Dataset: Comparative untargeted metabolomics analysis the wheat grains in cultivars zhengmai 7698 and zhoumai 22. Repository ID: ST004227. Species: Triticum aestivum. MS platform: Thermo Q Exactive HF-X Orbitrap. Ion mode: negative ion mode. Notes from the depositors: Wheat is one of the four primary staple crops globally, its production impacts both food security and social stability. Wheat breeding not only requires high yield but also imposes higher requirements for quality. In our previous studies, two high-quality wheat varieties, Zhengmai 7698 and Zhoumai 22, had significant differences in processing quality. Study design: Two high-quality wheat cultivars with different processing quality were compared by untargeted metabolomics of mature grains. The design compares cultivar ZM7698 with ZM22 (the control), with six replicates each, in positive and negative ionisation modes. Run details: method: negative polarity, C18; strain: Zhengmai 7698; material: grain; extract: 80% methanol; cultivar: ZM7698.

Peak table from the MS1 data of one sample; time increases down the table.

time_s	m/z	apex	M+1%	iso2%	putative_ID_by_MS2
31	161.045	1.5e7	6	6
31	161.081	1.0e7	-	-
31	163.061	9.6e6	-	-
31	207.051	9.1e6	-	-
31	117.055	8.8e6	-	-
31	134.865	2.7e7	-	-
31	132.867	2.4e7	-	-
31	112.985	1.6e7	-	-
31	136.862	8.8e6	-	-
32	146.960	1.0e7	-	-
32	304.914	3.6e7	6	3
32	112.985	1.6e7	3	-
32	178.977	1.2e7	3	-
32	146.960	1.0e7	-	-
32	164.927	1.0e7	-	-
33	116.927	2.6e7	-	-
33	132.867	2.0e7	-	-
33	134.864	2.1e7	-	-
41	112.985	1.5e7	-	-
41	134.864	1.2e7	-	-
44	121.028	2.2e7	-	-
47	112.985	1.6e7	-	-
49	121.028	2.2e7	-	-
49	112.985	1.6e7	-	-
51	132.867	9.8e6	-	-
54	132.867	9.2e6	-	-
58	112.985	1.6e7	-	-
58	134.864	1.0e7	-	-
58	132.867	9.3e6	-	-
59	116.927	2.4e7	-	-
59	121.028	2.2e7	-	-
59	235.926	1.6e7	5	2
59	207.931	9.2e6	3	3
60	134.864	1.2e7	-	-
60	132.867	1.1e7	-	-
64	121.028	2.1e7	-	-
64	112.985	1.6e7	-	-
65	160.841	9.9e6	-	-
65	162.838	9.5e6	-	-
67	226.966	1.2e7	13	15
67	148.949	9.8e6	13	45
68	262.930	1.1e7	27	58
68	193.926	9.9e6	8	-
69	158.978	2.4e8	12	15
69	272.959	2.1e8	30	27
69	386.940	4.6e7	-	-
69	130.983	3.5e7	2	15
69	307.907	3.1e7	-	-
69	387.941	2.0e7	-	-
69	388.937	1.9e7	31	12
69	306.909	1.6e7	-	-
69	421.888	1.1e7	-	-
69	500.920	9.5e6	-	-
69	308.906	8.8e6	-	-
70	288.937	3.0e7	16	14
70	402.917	1.6e7	30	26
71	440.882	1.2e7	-	-
71	178.977	9.6e6	-	-
72	242.940	2.2e7	12	21
72	394.889	9.3e6	21	-
72	128.958	1.2e8	-	-
72	410.863	3.0e7	17	34
72	326.901	2.4e7	16	27
72	112.984	1.4e7	-	-
73	364.870	1.5e7	6	21
73	280.908	1.2e7	-	-
74	380.844	7.7e7	6	29
74	296.882	7.5e7	5	21
74	464.805	5.3e7	7	37
74	548.767	5.1e7	8	42
74	632.729	3.6e7	10	57
74	716.690	3.2e7	15	61
74	800.652	2.9e7	26	72
74	884.613	2.0e7	29	82
74	212.921	1.7e7	-	-
74	532.793	1.4e7	9	37
74	616.755	1.3e7	10	46
74	448.831	1.3e7	6	30
74	700.716	1.1e7	14	52
74	784.678	1.1e7	19	60
74	968.574	1.1e7	41	95
74	868.639	8.3e6	30	79
74	130.957	1.2e7	-	-
75	471.076	3.7e7	15	8
75	370.815	1.1e7	-	-
75	387.115	6.5e7	14	3
75	173.104	2.2e7	7	-	C6H13N4O2-
75	215.007	2.0e7	-	-
75	131.081	1.1e7	-	-
75	286.854	1.1e7	-	-
76	154.061	1.5e7	6	-	C6H8N3O2-
76	461.048	1.4e7	14	39
77	204.978	3.0e7	4	39
77	473.163	1.5e7	18	-
77	332.697	1.4e7	-	-
77	334.694	1.1e7	-	-
77	131.045	2.7e8	5	1
77	451.018	4.2e7	14	72
77	108.901	3.3e7	-	-
77	110.898	3.1e7	-	-
77	113.035	2.9e7	4	-
77	114.019	1.8e7	4	-
77	526.948	1.3e7	16	43
77	524.951	1.2e7	14	-
77	160.841	5.7e7	-	-
77	162.838	5.3e7	3	31
77	170.901	1.2e7	-	-
77	134.894	8.4e6	-	-
78	132.029	2.4e8	4	1
78	197.807	1.1e8	2	48
78	195.810	9.1e7	2	-
78	145.061	1.9e7	6	-
78	201.802	1.2e7	-	-
78	218.035	1.1e7	-	-
78	333.059	4.9e7	11	3
78	305.065	3.5e7	10	30
78	214.048	3.3e7	5	-	C5H13NO6P-
78	168.042	3.0e7	4	-
78	275.054	2.1e7	9	33
78	253.056	1.6e7	9	-
78	241.093	1.5e7	17	-
78	277.069	9.7e6	-	-
79	242.080	2.8e8	8	1
79	217.048	2.6e8	7	34
79	245.043	1.0e8	7	2
79	292.072	6.6e7	9	33
79	215.032	5.4e7	7	35
79	128.034	3.0e7	5	-
79	354.072	2.2e7	8	-
79	152.995	1.9e7	-	-
79	421.075	1.5e7	13	-
79	583.128	1.3e7	19	-
79	225.061	1.1e7	11	-
80	165.040	5.2e8	6	1
80	195.050	3.3e8	7	2
80	146.045	2.9e8	6	1
80	239.077	1.2e8	7	2
80	168.033	1.1e8	4	-
80	209.030	1.0e8	6	-	Mucic acid, C6H10O8 [M-H]-
80	181.071	9.1e7	7	-
80	187.037	4.2e7	-	-
80	207.051	2.3e7	10	-
80	302.101	2.0e7	11	-
80	357.104	1.6e7	12	-
80	189.034	1.4e7	-	-
80	152.047	1.4e7	-	-
80	168.980	1.3e7	-	-
80	606.075	1.3e7	17	-
80	218.026	1.2e7	-	-
80	193.035	1.2e7	-	-
80	634.189	1.1e7	27	39
80	237.061	1.1e7	-	-	C8H13O8-
80	355.088	8.3e6	13	-	C12H19O12-
80	439.086	5.1e7	15	-
80	451.122	3.1e7	17	29
80	157.036	3.0e7	-	-
80	151.060	2.8e7	-	-
80	135.029	2.2e7	-	-
80	796.242	1.6e7	-	-
80	197.066	1.4e7	-	-
80	162.076	9.7e6	-	-
81	223.046	5.8e7	9	-	C7H11O8-
81	488.162	2.3e7	27	-
81	404.104	1.8e7	16	-
81	473.163	1.6e7	19	-
81	863.244	9.7e6	37	-
81	377.086	1.4e9	14	32
81	539.139	1.2e9	21	33
81	701.192	1.1e8	28	37
81	661.176	2.8e7	31	-
81	507.156	2.6e7	15	5
81	650.215	2.3e7	26	-
81	635.216	1.4e7	19	-
82	179.055	3.5e7	6	-
82	1044.311	1.8e7	98	-
82	669.211	1.0e7	29	-
82	661.206	9.8e6	-	-
82	209.066	1.3e8	8	2	C7H13O7-
82	267.072	9.0e7	-	-
82	609.189	3.2e7	29	-
82	719.202	2.5e7	28	35
82	881.255	2.0e7	38	48
82	566.158	1.4e7	-	-
82	533.173	8.7e6	-	-
83	663.173	1.0e7	29	-
83	191.019	7.7e8	7	2
83	133.013	6.3e8	5	1
83	111.008	4.6e7	7	-
83	1043.308	4.2e7	-	-
83	115.002	4.0e7	-	-
83	281.088	2.2e7	10	-
83	173.008	2.0e7	-	-
83	1053.337	2.0e7	37	19
83	729.232	1.5e7	25	-
83	236.077	1.3e7	-	-	C8H14NO7-
83	147.029	1.1e7	-	-
83	503.128	9.5e6	-	-
83	785.257	9.1e6	-	-
84	549.167	8.9e8	21	5
84	387.114	7.5e8	15	3
84	711.221	8.9e7	25	-
84	475.130	5.3e7	16	-
84	666.218	4.6e7	27	-
84	771.242	4.2e7	32	12
84	891.284	1.9e7	38	13
84	671.205	1.7e7	30	-	C26H39O20-
84	1129.368	1.4e7	39	18
84	149.045	1.2e7	-	-
84	268.075	1.1e7	-	-
84	655.209	9.6e6	-	-
84	205.035	9.5e6	-	-
84	272.089	8.9e6	-	-	C10H14N3O6-
85	341.109	1.4e9	14	3
85	1007.331	3.4e8	40	14
85	306.077	8.1e7	10	-
85	129.018	1.6e7	-	-
85	445.120	1.4e7	20	-
85	111.926	1.1e7	-	-
85	221.066	9.3e6	-	-
85	323.029	9.1e6	-	-
85	503.162	1.5e9	21	5
85	683.226	2.2e8	28	8
85	625.199	7.6e7	29	9
85	1169.384	5.7e7	47	20
85	429.125	1.3e7	-	-
85	638.187	1.2e7	50	-
85	607.172	1.0e7	27	-
85	603.178	9.2e6	23	-
85	623.204	8.6e6	-	-
85	461.151	8.5e6	20	-
86	845.279	2.6e8	32	11
86	665.215	1.6e8	-	-
86	713.236	2.6e7	-	-
86	827.268	2.1e7	39	15
86	632.205	1.4e7	24	-
86	591.178	1.2e7	31	-
86	1151.373	1.1e7	53	20
86	605.194	8.6e6	-	-
86	470.151	1.0e7	-	-
87	989.320	1.3e7	-	-
90	637.184	4.7e7	-	-	C22H37O21-
90	133.016	9.7e6	-	-
90	341.133	9.6e6	-	-
92	601.137	6.5e7	20	-
92	431.141	1.3e7	21	-
93	659.166	1.3e7	30	-
94	571.150	1.2e7	23	-
94	593.194	1.1e7	-	-
99	617.155	1.5e7	22	-
103	289.018	9.0e6	8	-
106	346.056	2.5e7	10	2
110	112.985	1.3e7	-	-
111	665.216	4.3e7	27	8
111	711.221	2.8e7	28	9
113	112.984	1.4e7	-	-
115	115.003	1.6e7	-	-
115	147.029	9.2e6	-	-
116	112.985	1.3e7	-	-
118	117.018	1.9e7	-	-
119	111.008	1.1e7	-	-
119	306.077	1.6e8	11	4
119	328.059	3.2e7	10	5
119	272.089	1.0e7	10	2	C10H14N3O6-
120	112.985	1.2e7	-	-
120	133.013	1.4e7	-	-
123	111.008	1.2e7	-	-
125	128.034	9.4e6	-	-
125	147.029	1.2e7	6	-
126	161.045	8.5e6	7	-	C6H9O5-
128	111.008	1.9e7	-	-
128	128.034	1.1e7	-	-
129	112.985	1.4e7	-	-
132	191.019	4.4e8	7	1
132	111.008	2.7e7	6	1
132	128.034	1.2e7	-	-
133	405.029	1.1e7	14	4
134	128.034	1.4e7	-	-
134	129.018	9.2e6	-	-
137	173.009	1.6e7	7	1
137	128.034	1.9e7	-	-
138	112.985	1.4e7	-	-
140	128.034	2.4e7	6	-
140	121.028	1.9e7	-	-
146	243.062	1.4e7	10	2
147	117.018	1.8e7	-	-
149	112.985	1.3e7	-	-
153	115.003	1.6e7	-	-
155	117.018	2.3e7	-	-
157	117.018	2.5e7	-	-
162	112.985	1.4e7	-	-
167	142.050	1.1e7	7	-
168	117.018	2.8e7	5	1
176	112.985	1.4e7	-	-
186	121.028	2.0e7	-	-
188	112.985	1.5e7	-	-
195	121.028	2.0e7	-	-
202	112.985	1.4e7	-	-
202	121.028	2.0e7	-	-
206	112.985	1.5e7	-	-
209	134.046	9.0e6	-	-
211	112.985	1.4e7	-	-
211	134.046	9.9e6	6	-
213	112.985	1.4e7	-	-
222	112.985	1.5e7	-	-
224	121.028	2.0e7	-	-
227	121.028	2.0e7	-	-
229	112.985	1.5e7	-	-
233	121.028	2.0e7	-	-
233	112.985	1.5e7	-	-
239	121.028	2.0e7	-	-
239	112.985	1.5e7	-	-
251	112.985	1.5e7	-	-
256	112.985	1.6e7	-	-
259	112.985	1.6e7	-	-
260	121.028	2.0e7	-	-
267	112.985	1.7e7	-	-
274	112.985	1.9e7	-	-
274	121.028	1.9e7	-	-
278	112.985	2.2e7	-	-
278	174.955	2.1e7	-	-
278	266.090	1.1e7	10	-
281	595.189	2.6e7	27	7
284	144.045	1.2e7	9	-
285	787.252	1.2e7	37	11
286	625.199	8.4e8	28	7
286	671.205	2.2e8	29	8
286	693.186	1.0e8	28	8
286	661.176	5.9e7	28	34
286	1251.404	2.1e7	54	22
286	485.151	1.4e7	18	5
286	647.181	1.3e7	30	8
286	739.192	1.3e7	31	9
286	761.174	1.1e7	30	8
286	1273.385	8.3e6	48	23
288	655.210	1.2e8	29	8
288	463.146	3.5e7	19	5
288	701.215	2.2e7	33	9
288	723.198	1.6e7	28	8
289	309.112	1.7e7	13	5
291	112.984	2.2e7	-	-
292	372.094	2.1e7	16	3
294	241.083	2.5e7	12	-
294	287.089	1.9e7	12	2
295	295.104	3.8e7	13	2
298	261.008	1.3e7	10	4
301	164.071	1.9e7	9	-	C9H11NO2 [M-H]-
301	472.160	1.0e7	25	4
301	232.059	9.4e6	12	-	C9H11NO2 [M-H+HCOONa]-
303	607.189	4.0e7	28	7
303	380.157	3.0e7	17	3
304	218.103	1.1e8	10	1
304	286.091	1.5e7	10	-
304	131.034	1.4e7	6	-
306	279.109	1.5e7	12	-
306	381.141	9.9e6	17	-	C15H25O11-
307	425.077	3.2e7	17	8
307	359.099	1.1e7	13	-	C15H19O10-
308	537.309	1.3e7	32	6
308	341.092	1.2e7	13	-
309	112.985	2.1e7	3	-
309	341.109	1.3e7	-	-
309	553.178	1.5e7	24	5
310	504.137	3.5e7	23	5	C20H26NO14-
311	203.056	1.4e7	8	-	C8H11O6-
312	401.109	1.1e7	20	-
313	387.094	1.3e7	17	-
313	313.093	1.3e7	14	-
313	339.058	9.2e6	13	-
314	203.082	2.4e8	12	1
314	417.104	1.3e8	19	4
314	116.049	2.9e7	8	-
314	439.086	2.8e7	18	3
314	142.065	1.0e7	10	-
315	271.070	9.2e7	13	1
315	429.155	6.5e7	23	28
315	225.064	2.1e7	12	-
315	447.115	1.7e7	19	5
315	497.143	1.0e7	24	17
315	579.136	9.6e6	26	-
315	485.188	9.5e6	19	-
316	323.135	1.1e8	14	2
316	158.081	1.7e7	7	-
316	391.124	1.6e7	17	-
316	537.183	1.4e7	25	5
316	395.156	9.7e6	18	-
316	137.023	1.6e7	8	-
316	145.050	1.4e7	7	-
316	491.178	9.8e6	23	-
317	337.114	8.9e6	14	-
319	138.055	1.8e7	7	-
319	563.141	3.1e8	29	7
319	631.129	2.0e7	30	8	C27H28NaO16-
320	269.103	3.9e7	13	2
320	455.178	1.6e7	21	-
320	593.152	1.6e7	27	6
321	769.200	2.2e7	44	12
321	382.115	1.7e7	22	-	C17H20NO9-
322	433.136	1.2e7	21	-
323	153.019	2.5e7	8	-
323	739.189	2.2e7	38	10
